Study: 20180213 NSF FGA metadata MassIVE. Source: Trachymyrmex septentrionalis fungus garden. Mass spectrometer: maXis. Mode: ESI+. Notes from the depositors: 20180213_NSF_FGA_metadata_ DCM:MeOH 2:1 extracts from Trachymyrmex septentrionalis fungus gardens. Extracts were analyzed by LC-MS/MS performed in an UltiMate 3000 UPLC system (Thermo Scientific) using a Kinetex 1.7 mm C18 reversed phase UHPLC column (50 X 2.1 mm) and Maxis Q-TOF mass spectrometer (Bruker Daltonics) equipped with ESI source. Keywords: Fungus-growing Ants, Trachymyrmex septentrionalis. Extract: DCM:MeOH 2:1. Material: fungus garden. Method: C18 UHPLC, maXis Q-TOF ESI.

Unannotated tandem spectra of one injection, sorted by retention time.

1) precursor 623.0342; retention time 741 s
```
(125.9892 6%)
(186.9622 4%)
(269.9377 4%)
(274.9253 4%)
(287.9446 5%)
(289.9433 9%)
(291.9353 5%)
(309.9540 4%)
(311.9492 4%)
(331.9518 12%)
(333.9475 4%)
(351.9594 7%)
(373.9610 5%)
(393.9682 20%)
(411.9833 4%)
(413.9787 13%)
(415.9734 9%)
(455.9890 16%)
(457.9836 9%)
(475.9917 26%)
(477.9866 42%)
(540.0030 95%)
(541.0082 8%)
(558.0134 35%)
(559.0222 4%)
(623.0286 100%)
```

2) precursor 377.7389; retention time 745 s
```
(115.9573 59%)
(116.9808 71%)
(130.8936 61%)
(135.0974 60%)
(136.9277 56%)
(170.9308 63%)
(172.9499 59%)
(186.8951 50%)
(192.9548 78%)
(206.9840 54%)
(210.9695 100%)
(216.0044 65%)
(227.9792 63%)
(228.8778 68%)
(228.9647 50%)
(228.9788 51%)
(250.9016 79%)
(262.8635 75%)
(273.8803 53%)
(276.8279 53%)
(284.9047 50%)
(289.1416 59%)
(312.2968 58%)
(313.2024 50%)
(329.9700 59%)
(337.2088 64%)
(360.1761 56%)
(368.2326 57%)
```

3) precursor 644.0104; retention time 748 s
```
(116.0705 9%)
(163.0030 12%)
(206.0691 10%)
(214.9159 18%)
(218.8698 9%)
(222.9926 10%)
(230.8913 15%)
(246.8632 17%)
(248.8561 13%)
(251.0836 10%)
(260.9189 11%)
(261.9348 9%)
(266.8677 9%)
(274.9129 13%)
(333.2885 9%)
(352.3059 14%)
(353.2943 9%)
(367.7826 10%)
(378.0239 9%)
(398.8687 10%)
(427.6541 10%)
(465.9779 10%)
(528.7081 10%)
(535.7504 10%)
(549.5015 10%)
(602.0245 12%)
(624.1254 11%)
(644.0143 100%)
```

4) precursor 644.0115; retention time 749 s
```
(115.0892 9%)
(174.9188 14%)
(182.0592 11%)
(194.8957 16%)
(206.8910 10%)
(214.9203 35%)
(217.1363 13%)
(246.8607 11%)
(248.8980 33%)
(257.8146 9%)
(265.0542 14%)
(266.8805 10%)
(305.0512 9%)
(317.7838 10%)
(336.8017 9%)
(336.8895 9%)
(357.9824 9%)
(402.2256 13%)
(416.7304 13%)
(429.7820 12%)
(438.9680 13%)
(470.2073 8%)
(474.0861 10%)
(523.2991 15%)
(578.2166 10%)
(607.9579 14%)
(623.0312 8%)
(644.0140 100%)
```

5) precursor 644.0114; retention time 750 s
```
(109.0972 6%)
(125.9996 8%)
(143.8665 5%)
(174.9045 9%)
(192.9138 6%)
(206.9778 6%)
(214.9138 5%)
(222.9516 6%)
(230.8946 15%)
(246.8611 6%)
(274.8027 10%)
(279.9464 7%)
(281.8882 6%)
(282.8824 8%)
(284.9027 9%)
(326.7957 5%)
(335.0656 9%)
(339.0714 6%)
(345.8679 6%)
(401.4564 6%)
(432.7666 6%)
(456.0106 6%)
(457.9956 5%)
(490.1800 7%)
(548.6812 5%)
(598.6688 9%)
(602.0264 9%)
(644.0117 100%)
```

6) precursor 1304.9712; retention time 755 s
```
(156.8874 8%)
(186.8782 6%)
(230.8882 13%)
(260.8849 5%)
(289.9279 5%)
(312.8810 5%)
(329.0638 6%)
(447.2126 5%)
(472.1541 5%)
(622.0341 6%)
(622.0840 5%)
(677.9844 5%)
(683.9500 8%)
(685.9454 7%)
(685.9982 6%)
(701.9626 100%)
(702.0695 10%)
(702.9781 12%)
(703.8904 5%)
(703.9608 41%)
(704.9581 7%)
(705.9814 5%)
(707.0038 6%)
(711.9545 52%)
(712.9787 6%)
(713.9551 11%)
(714.9693 5%)
(1304.9695 20%)
```

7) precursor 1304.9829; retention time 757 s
```
(230.8882 6%)
(245.8702 6%)
(248.8932 6%)
(319.8418 4%)
(323.9102 6%)
(563.6689 4%)
(585.0948 6%)
(622.0273 5%)
(683.8914 7%)
(683.9575 11%)
(685.9480 9%)
(686.9165 4%)
(695.9860 5%)
(701.9622 100%)
(702.9626 15%)
(703.9655 36%)
(704.9368 6%)
(704.9777 7%)
(705.9727 5%)
(711.9592 32%)
(712.9698 7%)
(713.9655 14%)
(762.9622 4%)
(851.9064 7%)
(872.7316 4%)
(882.8658 4%)
(1197.3591 4%)
(1304.9752 38%)
```

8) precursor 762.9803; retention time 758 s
```
(168.0019 9%)
(190.8699 7%)
(206.9659 9%)
(228.8963 8%)
(248.9013 7%)
(269.9403 7%)
(331.9471 8%)
(353.9637 8%)
(376.8304 7%)
(386.8347 7%)
(461.2289 7%)
(540.0024 12%)
(549.9074 7%)
(602.0244 44%)
(603.0273 8%)
(622.0293 17%)
(642.2410 8%)
(655.7370 8%)
(675.9628 7%)
(677.9564 100%)
(678.9676 8%)
(695.9822 39%)
(705.9789 8%)
(721.9529 52%)
(722.9489 8%)
(726.7967 7%)
(739.9647 7%)
(741.9499 7%)
```

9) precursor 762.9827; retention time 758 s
```
(143.0630 11%)
(300.9159 11%)
(393.9769 13%)
(456.9820 11%)
(471.1594 10%)
(487.9066 11%)
(520.0567 13%)
(541.0099 13%)
(541.8801 11%)
(564.0260 11%)
(602.0225 40%)
(602.0610 19%)
(603.0207 11%)
(657.9554 15%)
(675.9649 18%)
(677.9673 62%)
(678.0568 12%)
(678.9348 14%)
(678.9706 20%)
(679.9330 11%)
(679.9727 14%)
(695.9807 55%)
(721.9476 100%)
(722.0076 17%)
(722.9467 28%)
(722.9816 17%)
(739.9805 56%)
(740.9689 14%)
```

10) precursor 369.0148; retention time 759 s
```
(129.0652 56%)
(143.9971 63%)
(186.8950 46%)
(212.8719 56%)
(215.1331 53%)
(226.9089 45%)
(230.8914 58%)
(230.9206 53%)
(232.9243 46%)
(249.9637 68%)
(263.1683 48%)
(271.9973 47%)
(275.8081 47%)
(276.8617 67%)
(281.3335 53%)
(290.9729 100%)
(291.3433 55%)
(299.8470 55%)
(300.9858 72%)
(303.8545 47%)
(308.1126 50%)
(329.0980 47%)
(346.2393 55%)
```

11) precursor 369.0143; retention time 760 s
```
(125.9874 61%)
(155.0578 77%)
(159.9655 60%)
(166.9789 60%)
(201.0200 87%)
(208.8932 65%)
(210.9346 96%)
(224.9243 60%)
(236.9662 66%)
(263.0594 61%)
(264.8476 77%)
(269.9752 100%)
(276.3150 61%)
(283.1205 66%)
(289.8185 75%)
(290.9829 79%)
(305.0336 64%)
(309.9501 80%)
(318.9996 79%)
(320.9940 71%)
(353.9485 68%)
(359.2480 73%)
```

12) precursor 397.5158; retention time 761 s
```
(106.8982 9%)
(107.9260 11%)
(113.9643 13%)
(115.9594 100%)
(133.9706 32%)
(157.9675 8%)
(193.9027 9%)
(230.8915 14%)
(249.9686 9%)
(269.9317 10%)
(277.9618 11%)
(288.1305 9%)
(292.9253 10%)
(296.9787 13%)
(298.9761 13%)
(304.9901 9%)
(312.1687 8%)
(317.9777 11%)
(318.9755 13%)
(326.9833 9%)
(333.9635 8%)
(334.9332 9%)
(337.9988 10%)
(338.9853 9%)
(340.8163 12%)
(346.9950 11%)
(373.9768 11%)
(393.9795 14%)
```

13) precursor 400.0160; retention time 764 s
```
(115.9589 100%)
(116.9730 8%)
(117.9547 7%)
(131.9726 8%)
(133.9696 36%)
(149.9874 5%)
(151.9774 5%)
(179.9724 4%)
(204.9718 6%)
(212.9217 5%)
(229.9206 10%)
(277.9590 5%)
(278.9514 4%)
(288.9311 6%)
(290.9346 4%)
(307.9822 7%)
(308.9751 8%)
(311.9521 7%)
(313.9503 4%)
(328.9367 4%)
(331.9523 10%)
(349.9366 6%)
(371.9751 5%)
(373.9695 8%)
(375.9595 5%)
(393.9709 9%)
(395.9710 6%)
(397.9644 6%)
```

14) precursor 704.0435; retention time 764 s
```
(192.9088 16%)
(230.8968 9%)
(249.8989 14%)
(302.0649 12%)
(302.8182 10%)
(326.7859 10%)
(329.9566 10%)
(344.9431 9%)
(424.7935 10%)
(447.7333 10%)
(462.7419 12%)
(473.6853 10%)
(485.0135 14%)
(490.6945 12%)
(495.6544 15%)
(524.4520 19%)
(524.9105 15%)
(537.9423 10%)
(539.9858 10%)
(559.7165 10%)
(582.0144 17%)
(602.0104 17%)
(602.0425 11%)
(622.0255 32%)
(640.6643 10%)
(644.0074 100%)
(645.0030 16%)
(695.5523 16%)
```

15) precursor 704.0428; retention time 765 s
```
(169.7877 7%)
(201.8623 13%)
(273.8928 10%)
(310.8775 10%)
(361.8964 8%)
(380.3770 9%)
(398.6509 10%)
(403.0252 13%)
(408.2321 12%)
(408.7960 7%)
(457.9190 7%)
(465.7628 12%)
(478.4438 6%)
(505.2834 10%)
(510.6899 8%)
(541.6191 11%)
(550.7009 14%)
(560.8929 8%)
(562.0397 9%)
(562.4900 7%)
(602.0289 18%)
(622.0007 9%)
(644.0070 100%)
(645.0229 19%)
(646.0182 7%)
(659.9821 7%)
(698.9406 8%)
(700.0617 12%)
```

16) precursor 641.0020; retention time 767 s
```
(168.8403 13%)
(230.8857 15%)
(328.7874 13%)
(336.8430 15%)
(387.7486 15%)
(393.9564 14%)
(432.2329 16%)
(436.7526 13%)
(458.7433 12%)
(464.6659 11%)
(470.7535 14%)
(476.7392 13%)
(503.7000 15%)
(507.6830 18%)
(539.9926 20%)
(541.9933 11%)
(542.8620 16%)
(555.6639 11%)
(561.9141 14%)
(563.0085 20%)
(581.9879 11%)
(582.0256 26%)
(602.0215 100%)
(617.6859 14%)
(617.9758 14%)
(620.7650 16%)
(622.0496 11%)
(640.9983 16%)
```

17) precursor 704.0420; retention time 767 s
```
(237.9605 9%)
(287.7332 10%)
(310.1430 10%)
(319.8661 10%)
(327.9622 10%)
(388.0117 11%)
(390.7697 10%)
(398.8215 12%)
(407.6801 9%)
(438.7521 10%)
(467.1446 9%)
(498.7580 8%)
(502.8521 8%)
(523.9723 11%)
(585.2046 11%)
(585.8321 9%)
(602.0137 9%)
(603.0692 9%)
(604.0204 8%)
(622.0243 17%)
(644.0122 100%)
(644.1102 7%)
(645.0250 26%)
(645.6332 8%)
(649.9808 13%)
(685.9885 10%)
(694.7048 7%)
(695.9745 12%)
```

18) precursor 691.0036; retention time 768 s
```
(115.9581 7%)
(287.9565 9%)
(332.9423 7%)
(413.9778 9%)
(418.3253 8%)
(457.9576 10%)
(476.0073 9%)
(477.9910 18%)
(501.9950 12%)
(518.0092 8%)
(519.9318 7%)
(520.0031 19%)
(538.0341 8%)
(540.0010 100%)
(540.0590 7%)
(582.0239 15%)
(602.0261 62%)
(603.0185 20%)
(622.0243 24%)
(625.5433 7%)
(647.9813 7%)
(648.9797 9%)
(649.5027 7%)
(649.9812 10%)
(651.0052 8%)
(655.9392 10%)
(676.9258 10%)
(677.9410 7%)
```

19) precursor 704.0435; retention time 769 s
```
(151.1561 11%)
(152.9304 11%)
(214.9068 10%)
(315.0356 9%)
(329.7491 8%)
(369.7238 10%)
(408.7394 14%)
(458.9820 9%)
(477.9967 11%)
(482.6823 8%)
(521.1062 8%)
(536.1708 9%)
(540.0013 12%)
(564.6510 8%)
(584.6539 7%)
(594.9998 7%)
(601.2937 8%)
(602.0270 28%)
(603.0228 16%)
(616.6746 8%)
(617.9697 7%)
(622.0337 26%)
(636.8158 8%)
(640.8195 11%)
(643.9607 14%)
(644.0135 100%)
(645.0225 13%)
(685.9990 12%)
```

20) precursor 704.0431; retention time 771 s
```
(190.9865 15%)
(280.9029 6%)
(291.8064 12%)
(331.9101 19%)
(376.9403 9%)
(507.1292 12%)
(508.7670 8%)
(535.4473 8%)
(558.7257 15%)
(562.0212 13%)
(574.7219 9%)
(602.0626 30%)
(622.0393 7%)
(637.8306 8%)
(642.9252 11%)
(643.9002 13%)
(643.9448 16%)
(644.0157 100%)
(645.0096 33%)
(645.0584 23%)
(645.8961 5%)
(677.9553 8%)
(694.9885 6%)
(695.9462 7%)
(697.0291 8%)
(697.9847 9%)
```

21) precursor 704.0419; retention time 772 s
```
(269.8288 8%)
(283.0911 15%)
(307.8605 15%)
(422.7131 8%)
(426.8947 7%)
(440.7219 9%)
(449.4513 6%)
(455.9933 13%)
(484.7726 11%)
(491.4368 13%)
(495.0501 16%)
(500.0330 10%)
(506.6701 8%)
(517.6927 9%)
(518.0139 18%)
(572.6342 14%)
(602.0273 23%)
(602.9396 7%)
(610.7908 10%)
(622.0261 20%)
(644.0129 100%)
(644.9949 16%)
(645.0716 11%)
(646.0103 6%)
(679.9771 12%)
(685.9789 8%)
```

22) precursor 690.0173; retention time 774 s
```
(125.9904 11%)
(393.9966 6%)
(415.9720 18%)
(440.7528 8%)
(455.9929 7%)
(477.9943 6%)
(482.8242 6%)
(498.7694 9%)
(500.0006 8%)
(518.0034 8%)
(519.9995 17%)
(540.0129 64%)
(542.9414 7%)
(581.9216 6%)
(582.0113 9%)
(602.0222 100%)
(603.0260 8%)
(628.9688 8%)
(638.4885 7%)
(638.9912 11%)
(648.0307 9%)
(649.9893 6%)
(657.9305 6%)
(657.9942 6%)
(667.0035 9%)
(675.9579 24%)
(676.9415 6%)
(679.9699 9%)
```

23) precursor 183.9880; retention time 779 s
```
(97.9423 13%)
(97.9690 100%)
(98.9705 17%)
(100.9315 38%)
(113.9606 19%)
(114.9650 10%)
(118.9422 24%)
(126.9621 8%)
(131.9758 5%)
(138.9969 6%)
(141.9603 17%)
(160.9073 7%)
```

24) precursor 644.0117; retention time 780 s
```
(132.9647 6%)
(181.9514 4%)
(256.1618 5%)
(269.7361 4%)
(294.8777 5%)
(300.9650 7%)
(379.2212 5%)
(418.8652 4%)
(428.3527 4%)
(431.9875 4%)
(433.9829 4%)
(434.9077 4%)
(455.9837 17%)
(458.6898 6%)
(465.1999 4%)
(477.0005 7%)
(481.7105 6%)
(557.9360 4%)
(562.0000 5%)
(582.0172 5%)
(585.3260 4%)
(597.9690 5%)
(602.0210 20%)
(608.4089 4%)
(632.4446 7%)
(639.9923 5%)
(640.9927 7%)
(644.0097 100%)
```

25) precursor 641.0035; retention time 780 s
```
(156.0123 10%)
(320.1345 23%)
(368.0054 20%)
(378.2713 23%)
(423.2339 18%)
(425.7618 22%)
(442.7449 28%)
(464.7807 22%)
(477.9542 17%)
(508.7683 9%)
(518.0256 21%)
(519.6765 21%)
(568.7446 27%)
(570.6345 9%)
(570.8968 15%)
(576.6929 24%)
(601.9554 33%)
(602.0280 100%)
(602.6052 9%)
(603.0374 63%)
(603.1179 29%)
(604.0119 17%)
(622.0461 11%)
(637.9825 15%)
(640.9964 39%)
```

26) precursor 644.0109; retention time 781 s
```
(228.8399 8%)
(290.7786 7%)
(318.8449 8%)
(332.8345 6%)
(352.8822 9%)
(357.7568 9%)
(375.2483 8%)
(376.7082 9%)
(433.8981 6%)
(455.9790 12%)
(489.9412 7%)
(510.8048 6%)
(518.0247 9%)
(540.9524 7%)
(554.0182 8%)
(561.1097 10%)
(562.0032 6%)
(575.9868 5%)
(599.9657 12%)
(601.9442 6%)
(601.9691 9%)
(602.0162 44%)
(615.6450 5%)
(620.9554 6%)
(622.0427 8%)
(637.9671 11%)
(639.9272 7%)
(644.0110 100%)
```

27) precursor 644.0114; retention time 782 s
```
(165.9429 13%)
(269.9436 8%)
(274.8038 8%)
(275.8752 8%)
(296.8632 9%)
(328.9906 8%)
(340.3063 8%)
(371.9568 8%)
(405.0296 7%)
(423.8013 8%)
(425.8298 7%)
(427.8706 9%)
(478.6968 8%)
(501.0865 7%)
(507.8598 8%)
(518.0554 8%)
(521.9714 10%)
(532.9077 9%)
(540.0061 9%)
(544.6458 7%)
(559.9307 7%)
(587.0047 8%)
(599.9725 7%)
(600.0772 8%)
(602.0245 46%)
(603.0024 11%)
(604.0304 8%)
(644.0043 100%)
```

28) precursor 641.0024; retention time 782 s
```
(177.0752 8%)
(278.9801 16%)
(314.8766 16%)
(320.0018 16%)
(323.9379 9%)
(378.8520 4%)
(392.0303 13%)
(413.2488 14%)
(430.7226 6%)
(431.2024 14%)
(455.9929 11%)
(487.2096 10%)
(496.8581 10%)
(501.9879 6%)
(540.9852 7%)
(563.0298 7%)
(565.9815 5%)
(602.0248 100%)
(602.0817 8%)
(603.0259 29%)
(622.0326 9%)
(635.4595 9%)
```

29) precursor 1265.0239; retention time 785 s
```
(296.8662 11%)
(325.2625 4%)
(325.7119 6%)
(331.1090 7%)
(615.1650 8%)
(621.9589 8%)
(622.0383 13%)
(643.9567 18%)
(644.0142 100%)
(644.3345 5%)
(645.0141 35%)
(645.1774 7%)
(645.4307 5%)
(646.0225 4%)
(646.3069 5%)
(659.6404 3%)
(665.4523 6%)
(709.0924 8%)
(711.9179 5%)
(712.9573 7%)
(723.6129 9%)
(784.8718 12%)
(840.4117 13%)
(851.9047 5%)
(859.8508 6%)
(1154.3726 9%)
(1171.8672 6%)
(1210.6283 6%)
```

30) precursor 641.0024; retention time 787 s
```
(316.8893 12%)
(327.2016 10%)
(333.9768 13%)
(352.0238 12%)
(377.2122 9%)
(399.0538 10%)
(448.6902 16%)
(477.9634 9%)
(477.9928 11%)
(495.0305 5%)
(511.6862 16%)
(518.0071 12%)
(539.9833 9%)
(541.9831 8%)
(550.8475 11%)
(551.9619 10%)
(554.9888 8%)
(582.0084 6%)
(582.0491 8%)
(601.9613 12%)
(602.0259 100%)
(602.0858 8%)
(602.9360 10%)
(603.0417 15%)
(607.0070 9%)
```

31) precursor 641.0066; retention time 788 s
```
(250.0351 16%)
(332.9264 9%)
(382.7435 6%)
(394.9803 13%)
(455.9699 6%)
(487.1402 8%)
(513.6804 10%)
(518.0109 4%)
(524.7018 9%)
(541.0182 9%)
(542.0117 9%)
(551.6981 7%)
(561.0397 8%)
(566.7065 5%)
(582.0287 8%)
(589.3183 14%)
(600.5905 7%)
(602.0186 100%)
(603.0233 27%)
(626.3347 7%)
```

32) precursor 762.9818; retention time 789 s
```
(311.9499 6%)
(335.0100 8%)
(371.9638 7%)
(374.0282 7%)
(395.9864 10%)
(458.9911 7%)
(462.6933 7%)
(475.9831 6%)
(539.9933 14%)
(549.9392 10%)
(602.0391 29%)
(603.0500 7%)
(609.9497 9%)
(617.9636 7%)
(622.0453 11%)
(657.9484 9%)
(677.9673 100%)
(678.9293 8%)
(678.9792 12%)
(679.9202 7%)
(693.9575 11%)
(695.9816 30%)
(696.9855 16%)
(702.9745 6%)
(721.9485 71%)
(722.9539 23%)
(739.9702 30%)
(740.9639 9%)
```

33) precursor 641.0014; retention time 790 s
```
(205.0813 20%)
(270.9138 21%)
(297.9861 22%)
(300.9053 20%)
(338.9825 26%)
(375.0158 23%)
(388.7891 31%)
(435.9172 23%)
(435.9521 20%)
(453.7383 19%)
(476.0070 23%)
(486.7034 18%)
(509.0418 17%)
(516.2106 25%)
(518.0002 20%)
(562.5797 23%)
(564.6049 25%)
(582.0054 18%)
(597.4051 23%)
(602.0164 100%)
(602.1172 22%)
(603.0223 44%)
(603.8888 24%)
(605.2645 22%)
(619.9857 23%)
(623.0339 21%)
(625.0000 20%)
(637.9871 18%)
```

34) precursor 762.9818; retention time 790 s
```
(121.0664 10%)
(258.9284 7%)
(337.8659 9%)
(342.0131 9%)
(372.1707 7%)
(393.9688 8%)
(435.9787 14%)
(466.9081 9%)
(518.0076 25%)
(519.0156 7%)
(527.9221 8%)
(540.0047 20%)
(602.0264 22%)
(622.0424 14%)
(637.9478 14%)
(644.8918 8%)
(674.9533 11%)
(676.9471 7%)
(677.9623 97%)
(695.9749 48%)
(696.9846 14%)
(705.9993 12%)
(721.9487 100%)
(722.2688 7%)
(722.9681 23%)
(738.9482 7%)
(739.9594 22%)
(761.4786 8%)
```

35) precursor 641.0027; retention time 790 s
```
(120.9771 26%)
(206.9716 18%)
(309.0487 7%)
(313.2010 13%)
(325.9203 14%)
(337.0975 12%)
(392.8825 9%)
(392.9255 5%)
(393.9783 12%)
(428.9845 12%)
(453.8841 6%)
(455.9940 8%)
(477.9911 7%)
(487.1920 12%)
(490.7866 9%)
(518.0019 11%)
(525.1367 7%)
(538.0236 11%)
(562.0218 7%)
(582.7596 15%)
(583.0071 13%)
(596.6498 11%)
(599.9506 10%)
(602.0275 100%)
(638.0763 12%)
(638.9905 15%)
(641.0052 22%)
```

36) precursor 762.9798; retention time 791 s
```
(218.9161 9%)
(311.9469 10%)
(415.8886 8%)
(421.9098 10%)
(424.2264 11%)
(424.8851 8%)
(475.9897 10%)
(477.9750 11%)
(489.8869 9%)
(503.9212 9%)
(539.9998 13%)
(547.8794 12%)
(564.0003 8%)
(602.0162 53%)
(622.0228 19%)
(676.9553 10%)
(677.9648 100%)
(678.9551 10%)
(679.9503 9%)
(685.9824 11%)
(695.9686 42%)
(696.9607 24%)
(705.9942 12%)
(718.9926 11%)
(721.9558 65%)
(722.9688 19%)
(739.9619 10%)
(740.9847 8%)
```

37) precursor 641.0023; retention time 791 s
```
(164.9150 15%)
(256.9662 14%)
(294.7920 15%)
(302.7648 9%)
(306.9516 17%)
(311.1841 10%)
(391.9383 11%)
(455.6529 16%)
(455.9774 15%)
(477.9888 8%)
(538.1428 12%)
(540.3208 10%)
(552.8046 13%)
(562.0098 9%)
(580.8768 10%)
(601.9779 30%)
(602.0247 100%)
(602.9658 8%)
(603.0424 19%)
(603.9946 8%)
(604.0232 15%)
(631.4914 15%)
(637.9807 13%)
```

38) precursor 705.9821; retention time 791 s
```
(242.0298 13%)
(310.9607 11%)
(350.8817 13%)
(376.8014 16%)
(477.9864 5%)
(492.6858 6%)
(535.0060 11%)
(582.0191 21%)
(590.9453 14%)
(602.0187 12%)
(603.0115 9%)
(612.3625 7%)
(613.6856 12%)
(621.9950 10%)
(622.0570 12%)
(623.0134 11%)
(641.8960 14%)
(644.0033 100%)
(645.0131 33%)
(686.9811 9%)
(705.9908 50%)
```

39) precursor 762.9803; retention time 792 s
```
(140.0690 10%)
(141.0661 14%)
(268.9915 19%)
(370.7736 11%)
(373.9781 10%)
(374.9510 12%)
(455.9905 10%)
(502.0045 10%)
(518.0059 17%)
(539.9999 19%)
(541.0172 12%)
(564.0229 13%)
(602.0045 19%)
(602.0618 22%)
(611.9634 11%)
(622.0402 15%)
(675.9857 29%)
(677.9599 100%)
(678.9676 15%)
(679.0123 15%)
(682.6756 10%)
(693.9738 16%)
(695.9801 38%)
(701.9383 16%)
(706.0032 13%)
(721.9539 84%)
(722.9611 14%)
(739.9615 20%)
```

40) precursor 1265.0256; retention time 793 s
```
(214.9134 5%)
(500.0479 6%)
(548.8382 5%)
(553.6987 5%)
(565.0255 4%)
(622.0080 3%)
(622.0539 10%)
(643.9484 10%)
(644.0132 100%)
(644.9000 5%)
(645.0073 27%)
(645.0478 7%)
(648.7519 5%)
(648.9080 4%)
(666.5911 5%)
(848.4004 10%)
(858.3998 8%)
(885.0111 4%)
(903.8644 5%)
(946.7067 7%)
(1052.2268 6%)
(1059.4399 7%)
(1207.7542 3%)
```

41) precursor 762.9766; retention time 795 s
```
(174.0080 11%)
(211.0265 13%)
(277.9318 10%)
(311.9480 15%)
(363.8692 10%)
(372.8322 13%)
(374.8770 11%)
(383.6890 12%)
(439.9983 11%)
(464.0317 16%)
(477.9961 14%)
(540.0031 31%)
(564.0400 14%)
(591.9373 11%)
(602.0261 34%)
(621.1340 11%)
(622.0372 21%)
(657.9554 13%)
(677.9631 100%)
(678.9725 18%)
(693.9840 22%)
(695.9886 29%)
(696.9885 16%)
(705.9781 20%)
(718.6055 12%)
(721.9488 67%)
(722.9702 22%)
(739.9678 25%)
```

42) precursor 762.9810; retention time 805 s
```
(167.9993 15%)
(207.9302 12%)
(289.9875 12%)
(332.0172 12%)
(343.1232 16%)
(367.0562 17%)
(408.9046 11%)
(440.0022 19%)
(457.9820 12%)
(485.9145 12%)
(520.0134 22%)
(540.0128 15%)
(540.1747 12%)
(564.0291 11%)
(588.9407 12%)
(602.0072 46%)
(602.1353 20%)
(603.0453 14%)
(677.9615 100%)
(678.9608 14%)
(679.9913 13%)
(694.0073 14%)
(695.9761 65%)
(696.9615 12%)
(705.9836 19%)
(713.9775 12%)
(721.9727 43%)
(739.9108 21%)
```

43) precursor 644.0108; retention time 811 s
```
(173.9706 10%)
(206.9640 11%)
(227.2542 7%)
(362.8566 7%)
(413.9694 11%)
(414.7693 14%)
(450.7124 6%)
(467.8928 10%)
(479.7542 15%)
(492.9536 8%)
(514.0749 4%)
(518.0046 5%)
(518.0391 8%)
(542.0121 10%)
(555.6729 7%)
(579.0587 5%)
(582.0092 6%)
(583.1344 5%)
(601.9423 8%)
(602.0219 75%)
(602.9995 4%)
(619.9628 7%)
(622.0157 4%)
(639.9798 11%)
(641.4575 4%)
(644.0111 100%)
```

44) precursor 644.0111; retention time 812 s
```
(241.9359 9%)
(302.7337 5%)
(312.8098 10%)
(323.9324 10%)
(332.9152 7%)
(353.9968 10%)
(362.9499 5%)
(381.9564 8%)
(414.9815 9%)
(438.9343 14%)
(447.3211 5%)
(457.2682 5%)
(475.9899 7%)
(503.0127 9%)
(548.7673 9%)
(562.0230 14%)
(562.0964 7%)
(581.9810 15%)
(582.0150 16%)
(598.0491 7%)
(602.0262 23%)
(602.0835 7%)
(603.0297 20%)
(615.9673 7%)
(617.9847 12%)
(620.9758 10%)
(637.9910 5%)
(644.0184 100%)
```

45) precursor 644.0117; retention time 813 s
```
(149.0751 18%)
(202.9819 11%)
(253.0073 5%)
(270.9187 11%)
(290.9374 11%)
(330.9390 12%)
(353.9276 9%)
(414.9810 7%)
(433.9301 8%)
(455.9825 10%)
(462.8104 11%)
(502.0125 9%)
(518.0193 30%)
(521.9518 8%)
(540.0001 10%)
(562.0092 7%)
(582.0314 16%)
(602.0232 53%)
(602.1338 11%)
(603.0314 12%)
(620.9507 10%)
(622.0225 16%)
(644.0042 100%)
```

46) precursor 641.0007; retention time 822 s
```
(223.9671 7%)
(268.9036 8%)
(315.1859 8%)
(342.0868 10%)
(435.9722 6%)
(447.7336 4%)
(447.7752 7%)
(455.9815 8%)
(465.0677 8%)
(474.2135 4%)
(474.7167 7%)
(490.7107 6%)
(498.1352 4%)
(499.9911 6%)
(517.9936 5%)
(518.0312 6%)
(533.1579 9%)
(579.1359 5%)
(601.9203 6%)
(602.0224 100%)
(603.0226 12%)
(603.9746 8%)
(604.0245 7%)
(605.3585 3%)
(620.9717 4%)
```

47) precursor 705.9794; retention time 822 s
```
(383.9293 11%)
(419.9112 7%)
(455.9927 10%)
(511.9088 6%)
(518.0017 10%)
(519.9495 7%)
(537.0258 7%)
(559.0271 7%)
(562.6761 7%)
(569.6686 7%)
(582.0195 10%)
(600.7252 9%)
(602.0209 53%)
(603.0290 7%)
(618.0044 10%)
(625.3871 8%)
(637.9873 8%)
(639.9804 8%)
(643.9506 10%)
(644.0045 100%)
(645.0150 17%)
(646.0213 7%)
(685.9614 5%)
(686.9615 9%)
(688.0110 6%)
(689.9873 11%)
(705.9769 82%)
```

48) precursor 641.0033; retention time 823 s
```
(180.9354 10%)
(232.9891 8%)
(256.8745 10%)
(263.9888 10%)
(266.9546 11%)
(329.6886 12%)
(373.9640 7%)
(392.7488 10%)
(422.1395 15%)
(453.2005 7%)
(460.0189 11%)
(485.7757 7%)
(519.0043 7%)
(540.0059 6%)
(541.0114 7%)
(556.8601 7%)
(562.0137 14%)
(578.0924 9%)
(582.0129 9%)
(586.9167 8%)
(593.1467 8%)
(601.9264 10%)
(602.0167 100%)
(603.0302 53%)
(616.2994 6%)
(634.1019 6%)
```

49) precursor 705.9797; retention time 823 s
```
(102.9704 25%)
(319.0048 17%)
(359.9061 9%)
(444.9513 13%)
(457.0706 9%)
(478.6620 7%)
(484.1131 17%)
(517.9531 15%)
(520.0132 13%)
(521.8309 13%)
(539.9487 15%)
(582.0189 26%)
(602.0163 66%)
(603.0208 26%)
(617.9709 10%)
(622.0081 12%)
(637.9485 19%)
(644.0158 100%)
(645.0178 17%)
(646.0337 7%)
(678.0206 10%)
(679.0072 6%)
(685.9932 30%)
```

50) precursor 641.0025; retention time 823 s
```
(240.9090 12%)
(279.1894 13%)
(309.9936 19%)
(329.9908 22%)
(344.7871 14%)
(352.9566 11%)
(365.8070 11%)
(430.2912 7%)
(456.9570 7%)
(461.7213 10%)
(477.9896 15%)
(517.9825 11%)
(521.9970 8%)
(527.0288 15%)
(534.6323 11%)
(538.0165 8%)
(539.0395 8%)
(540.0145 10%)
(543.6779 6%)
(560.6879 9%)
(602.0200 100%)
(602.0751 17%)
(603.0273 16%)
(617.9360 8%)
(618.0250 18%)
(623.9938 10%)
(641.0100 30%)
```

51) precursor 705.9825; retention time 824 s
```
(288.9314 15%)
(447.8010 6%)
(455.9905 12%)
(470.2087 10%)
(484.7940 7%)
(536.8817 9%)
(539.2567 9%)
(562.7041 9%)
(582.0429 9%)
(602.0233 65%)
(603.0237 13%)
(616.7349 5%)
(622.0374 8%)
(622.0967 5%)
(643.9484 7%)
(644.0153 100%)
(644.0685 14%)
(645.0262 37%)
(659.9739 6%)
(677.9755 15%)
(685.9642 8%)
(686.1371 5%)
(692.0179 13%)
(705.9878 60%)
```

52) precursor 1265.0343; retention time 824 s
```
(251.1160 6%)
(538.7502 4%)
(563.9122 6%)
(597.7251 6%)
(618.3336 11%)
(622.0280 10%)
(623.0317 4%)
(644.0099 100%)
(645.0225 15%)
(646.0116 4%)
(832.6734 9%)
(841.4307 6%)
(862.3738 10%)
(1009.7997 7%)
(1080.6011 14%)
(1092.8435 7%)
(1121.9768 8%)
```

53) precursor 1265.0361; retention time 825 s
```
(450.7173 8%)
(451.8561 8%)
(458.7853 9%)
(497.7881 6%)
(501.8043 5%)
(529.1780 10%)
(569.5592 5%)
(572.7767 9%)
(574.6184 10%)
(600.3005 8%)
(622.0201 6%)
(644.0086 100%)
(645.0037 17%)
(646.0233 10%)
(822.8694 6%)
(874.3122 9%)
(955.5557 12%)
(967.9748 6%)
(970.5010 5%)
(1037.0397 3%)
(1184.4303 5%)
```

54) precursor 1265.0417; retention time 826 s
```
(258.8489 9%)
(472.9490 3%)
(504.6082 5%)
(572.7883 8%)
(600.9656 6%)
(602.0820 11%)
(622.0255 13%)
(622.6661 8%)
(643.9398 5%)
(644.0092 100%)
(644.0850 16%)
(644.9893 29%)
(646.0444 8%)
(671.0140 5%)
(836.0968 3%)
(895.8846 11%)
(900.7987 5%)
(907.6114 5%)
(928.5103 7%)
(987.6647 8%)
(1112.7949 7%)
(1137.1365 4%)
```
